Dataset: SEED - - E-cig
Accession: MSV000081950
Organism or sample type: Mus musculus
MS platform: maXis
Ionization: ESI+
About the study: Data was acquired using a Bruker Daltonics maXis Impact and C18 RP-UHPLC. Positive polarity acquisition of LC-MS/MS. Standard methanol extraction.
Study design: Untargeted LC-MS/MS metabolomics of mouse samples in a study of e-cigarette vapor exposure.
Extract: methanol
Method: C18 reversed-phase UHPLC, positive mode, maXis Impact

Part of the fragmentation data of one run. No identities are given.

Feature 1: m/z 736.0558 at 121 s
{646.0199, 28} | {645.0182, 123} | {644.0093, 999} | {623.0240, 52} | {622.0250, 300} | {602.0153, 30} | {377.0152, 187} | {149.0110, 80} | {130.9995, 125} | {115.0348, 105}

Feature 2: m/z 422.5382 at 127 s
{415.9758, 52} | {413.9763, 64} | {393.9732, 53} | {331.9486, 56} | {167.0202, 118} | {149.0099, 309} | {134.9927, 72} | {132.0024, 71} | {131.0005, 999} | {112.9896, 199}
{98.9714, 61}

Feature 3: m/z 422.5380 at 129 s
{415.9746, 76} | {413.9776, 127} | {393.9688, 119} | {377.0273, 71} | {331.9534, 66} | {311.9522, 97} | {167.0213, 156} | {149.0093, 436} | {134.9917, 66} | {130.9996, 999}
{112.9896, 272} | {100.9898, 76} | {98.9732, 89}

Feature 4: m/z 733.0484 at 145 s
{645.0104, 77} | {644.0105, 999} | {623.0313, 109} | {622.0289, 586} | {602.0181, 88} | {377.0155, 315} | {149.0113, 149} | {130.9995, 365} | {115.0352, 195} | {112.9892, 41}

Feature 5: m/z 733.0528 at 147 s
{645.0079, 136} | {644.0122, 999} | {623.0264, 109} | {622.0277, 624} | {602.0178, 67} | {397.0233, 37} | {377.0174, 247} | {149.0091, 202} | {131.0000, 333} | {115.0349, 137}

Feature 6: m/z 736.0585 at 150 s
{645.0151, 165} | {644.0097, 999} | {623.0310, 87} | {622.0302, 578} | {602.0179, 81} | {377.0156, 201} | {167.0230, 36} | {149.0111, 84} | {130.9993, 209} | {115.0351, 148}

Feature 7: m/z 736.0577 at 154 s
{646.0098, 33} | {645.0107, 137} | {644.0100, 999} | {623.0318, 122} | {622.0286, 580} | {602.0226, 47} | {377.0164, 212} | {367.0150, 43} | {167.0236, 35} | {149.0110, 69}
{130.9990, 267} | {115.0350, 156}

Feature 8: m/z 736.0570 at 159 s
{645.0182, 120} | {644.0121, 999} | {623.0293, 100} | {622.0282, 463} | {602.0209, 71} | {378.0161, 43} | {377.0154, 208} | {167.0224, 28} | {149.0110, 60} | {130.9993, 317}
{115.0348, 109} | {112.9862, 29}

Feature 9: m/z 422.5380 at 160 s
{415.9779, 62} | {393.9682, 63} | {331.9527, 48} | {167.0222, 72} | {149.0107, 572} | {133.0021, 49} | {130.9995, 999} | {112.9892, 165} | {98.9731, 96}

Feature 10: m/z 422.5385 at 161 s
{415.9709, 69} | {393.9724, 106} | {329.9593, 54} | {291.9353, 48} | {289.9416, 57} | {167.0212, 96} | {149.0101, 563} | {132.0024, 77} | {130.9998, 999} | {112.9905, 224}
{98.9745, 54}

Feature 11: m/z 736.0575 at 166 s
{645.0130, 147} | {644.0096, 999} | {641.0025, 40} | {623.0300, 92} | {622.0280, 685} | {602.0226, 109} | {377.0168, 201} | {149.0111, 167} | {131.0010, 409} | {115.0351, 189}
{112.9885, 37}

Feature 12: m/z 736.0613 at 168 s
{645.0140, 154} | {644.0101, 999} | {623.0342, 39} | {622.0294, 468} | {602.0252, 64} | {377.0151, 221} | {167.0217, 26} | {149.0110, 138} | {131.0006, 190} | {115.0345, 93}

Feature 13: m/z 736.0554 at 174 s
{645.0148, 107} | {644.0109, 999} | {640.9960, 49} | {623.0343, 73} | {622.0305, 537} | {602.0253, 87} | {377.0140, 190} | {149.0093, 112} | {131.0001, 265} | {115.0357, 92}

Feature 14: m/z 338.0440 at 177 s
{263.0010, 139} | {244.9933, 148} | {169.0168, 253} | {167.0182, 68} | {153.0045, 40} | {151.0060, 999} | {149.0116, 542} | {131.0002, 876}

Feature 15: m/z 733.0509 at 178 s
{645.0115, 92} | {644.0106, 999} | {623.0328, 67} | {622.0316, 705} | {602.0202, 61} | {377.0164, 292} | {149.0096, 168} | {134.9922, 40} | {131.0002, 341} | {115.0360, 132}
{112.9898, 42}

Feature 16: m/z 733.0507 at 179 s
{645.0096, 87} | {644.0110, 999} | {623.0297, 110} | {622.0262, 614} | {602.0259, 88} | {377.0172, 310} | {149.0105, 183} | {131.0001, 246} | {115.0351, 60}

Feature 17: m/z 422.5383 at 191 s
{415.9732, 58} | {413.9720, 68} | {393.9699, 106} | {377.0218, 87} | {331.9478, 50} | {287.9306, 41} | {248.9767, 49} | {167.0206, 95} | {149.0100, 486} | {132.0026, 62}
{131.0001, 999} | {116.9824, 50} | {112.9884, 125} | {98.9734, 118}

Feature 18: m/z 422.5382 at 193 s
{415.9739, 101} | {413.9741, 124} | {393.9754, 118} | {391.9730, 52} | {377.0197, 110} | {334.9237, 52} | {333.9428, 112} | {331.9550, 104} | {329.9586, 54} | {291.9396, 52}
{274.9315, 68} | {167.0211, 102} | {153.0006, 52} | {150.0115, 75} | {149.0098, 574} | {130.9996, 999} | {112.9905, 218} | {98.9739, 154}

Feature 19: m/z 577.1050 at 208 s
{504.0663, 39} | {503.0682, 119} | {487.0507, 32} | {486.0615, 225} | {485.0569, 805} | {447.0456, 93} | {431.0326, 74} | {430.0333, 324} | {429.0297, 999} | {413.0224, 35}
{412.0259, 91} | {411.0182, 695} | {394.0121, 93} | {393.0103, 386} | {365.0718, 28} | {347.0569, 46}

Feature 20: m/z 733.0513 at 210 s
{644.0103, 910} | {623.0339, 110} | {622.0291, 999} | {602.0223, 98} | {377.0146, 354} | {149.0098, 185} | {130.9994, 376} | {115.0347, 178}

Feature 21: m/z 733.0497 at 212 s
{645.0165, 87} | {644.0110, 999} | {623.0319, 100} | {622.0277, 774} | {602.0156, 115} | {386.0277, 47} | {377.0167, 207} | {151.0065, 47} | {149.0107, 140} | {131.0001, 404}
{115.0351, 204}

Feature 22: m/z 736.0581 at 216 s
{645.0161, 109} | {644.0104, 999} | {623.0446, 49} | {622.0275, 477} | {602.0223, 63} | {386.0247, 44} | {377.0168, 214} | {149.0094, 126} | {131.0000, 263} | {115.0341, 90}

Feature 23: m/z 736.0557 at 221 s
{645.0132, 230} | {644.0104, 999} | {623.0352, 158} | {622.0286, 572} | {582.0188, 39} | {377.0155, 262} | {149.0108, 102} | {130.9989, 210} | {115.0344, 132}

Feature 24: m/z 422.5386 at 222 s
{415.9716, 49} | {413.9769, 67} | {393.9714, 81} | {373.9598, 47} | {351.9613, 65} | {331.9492, 48} | {297.9854, 39} | {223.0508, 45} | {167.0202, 99} | {151.0075, 44}
{149.0108, 436} | {130.9994, 999} | {112.9888, 168} | {98.9716, 80}

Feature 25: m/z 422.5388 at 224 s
{415.9822, 58} | {413.9757, 86} | {393.9663, 42} | {391.9728, 46} | {353.9520, 66} | {331.9474, 61} | {299.9806, 40} | {289.9437, 49} | {287.9446, 55} | {274.9353, 65}
{269.9352, 50} | {167.0196, 91} | {151.0058, 40} | {149.0101, 492} | {131.0000, 999} | {125.9910, 43} | {120.9745, 49} | {112.9901, 137} | {98.9750, 142}

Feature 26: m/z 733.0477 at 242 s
{645.0187, 104} | {644.0101, 999} | {641.0077, 45} | {624.0300, 56} | {623.0266, 137} | {622.0305, 589} | {602.0210, 62} | {377.0184, 285} | {149.0090, 132} | {131.0001, 339}
{115.0362, 121}

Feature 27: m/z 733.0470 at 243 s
{645.0200, 115} | {644.0099, 999} | {623.0323, 120} | {622.0263, 748} | {602.0250, 103} | {377.0187, 234} | {149.0107, 187} | {131.0008, 327} | {115.0351, 108}

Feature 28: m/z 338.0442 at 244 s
{263.0023, 134} | {244.9952, 153} | {169.0169, 175} | {167.0182, 63} | {154.9980, 60} | {152.9459, 41} | {152.0104, 59} | {151.0053, 685} | {149.0110, 339} | {132.0025, 36}
{131.0002, 999}

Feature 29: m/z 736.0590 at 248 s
{646.0161, 39} | {645.0142, 141} | {644.0107, 999} | {641.0071, 40} | {623.0242, 59} | {622.0290, 572} | {602.0216, 51} | {377.0169, 221} | {149.0097, 152} | {130.9996, 216}
{115.0351, 118}

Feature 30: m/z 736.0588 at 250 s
{645.0170, 115} | {644.0112, 999} | {623.0320, 55} | {622.0299, 510} | {602.0214, 54} | {377.0146, 213} | {149.0089, 163} | {131.0007, 255} | {115.0352, 162}

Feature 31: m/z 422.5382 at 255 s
{415.9800, 66} | {393.9722, 102} | {377.0140, 51} | {351.9538, 76} | {331.9541, 78} | {309.9507, 47} | {290.9255, 41} | {289.9467, 56} | {167.0211, 137} | {149.0105, 519}
{130.9998, 999} | {116.9839, 79} | {112.9872, 99} | {98.9711, 62}

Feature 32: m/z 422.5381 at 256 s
{413.9695, 62} | {393.9679, 143} | {351.9600, 43} | {331.9538, 51} | {311.9451, 52} | {309.9428, 45} | {308.9463, 47} | {288.9942, 41} | {287.9460, 49} | {269.9373, 61}
{245.9356, 46} | {186.9627, 41} | {167.0225, 92} | {149.0108, 501} | {134.9914, 41} | {132.0052, 39} | {130.9998, 999} | {112.9886, 170} | {100.9905, 76} | {98.9745, 119}
{86.9737, 54} | {82.9785, 41}

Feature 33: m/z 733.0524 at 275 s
{645.0155, 102} | {644.0103, 999} | {623.0380, 110} | {622.0259, 509} | {602.0214, 54} | {377.0157, 249} | {151.0047, 59} | {149.0117, 157} | {130.9996, 178} | {115.0361, 148}

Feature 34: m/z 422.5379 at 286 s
{415.9720, 55} | {413.9713, 64} | {393.9725, 52} | {377.0091, 36} | {351.9548, 62} | {331.9458, 40} | {311.9491, 37} | {287.9449, 42} | {269.9336, 35} | {167.0194, 54}
{149.0097, 555} | {134.9890, 37} | {130.9996, 999} | {116.9867, 61} | {112.9879, 73} | {98.9771, 70} | {58.9613, 38} | {56.9663, 38}

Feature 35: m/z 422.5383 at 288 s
{415.9685, 69} | {393.9662, 108} | {351.9590, 60} | {331.9485, 88} | {317.9927, 44} | {308.9924, 76} | {271.9264, 45} | {223.0454, 48} | {167.0203, 126} | {149.0100, 320}
{132.0038, 61} | {131.0000, 999} | {112.9895, 140} | {100.9901, 46} | {98.9733, 53} | {82.9819, 44}

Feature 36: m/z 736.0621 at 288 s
{645.0135, 206} | {644.0101, 999} | {641.0018, 59} | {623.0363, 50} | {622.0270, 455} | {602.0295, 79} | {377.0147, 156} | {149.0124, 75} | {130.9995, 221} | {115.0342, 130}

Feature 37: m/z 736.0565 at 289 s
{645.0154, 185} | {644.0112, 999} | {623.0305, 83} | {622.0273, 518} | {602.0245, 51} | {377.0166, 206} | {151.0086, 54} | {149.0107, 92} | {130.9979, 147} | {115.0350, 149}

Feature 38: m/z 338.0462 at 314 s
{263.0050, 135} | {244.9935, 169} | {169.0171, 266} | {167.0218, 97} | {152.0056, 46} | {151.0049, 999} | {149.0105, 487} | {132.0026, 69} | {131.0001, 890}

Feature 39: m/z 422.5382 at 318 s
{415.9676, 103} | {413.9777, 70} | {393.9686, 112} | {377.0124, 80} | {373.9598, 49} | {351.9592, 50} | {333.9483, 45} | {331.9521, 51} | {328.9948, 56} | {311.9447, 45}
{298.9922, 44} | {289.9413, 67} | {287.9427, 63} | {274.9313, 87} | {167.0200, 50} | {151.0147, 55} | {149.0102, 499} | {130.9998, 999} | {116.9850, 53} | {112.9895, 209}
{100.9872, 51} | {98.9739, 71}

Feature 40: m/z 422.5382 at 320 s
{415.9777, 92} | {413.9792, 48} | {393.9706, 115} | {369.1638, 44} | {351.9580, 49} | {339.1440, 65} | {333.1390, 52} | {331.9507, 43} | {321.1374, 43} | {297.9921, 44}
{295.0801, 51} | {277.0755, 54} | {269.9645, 42} | {269.9333, 40} | {167.0221, 79} | {149.0105, 557} | {130.9996, 999} | {112.9912, 126} | {100.9864, 56} | {98.9706, 64}
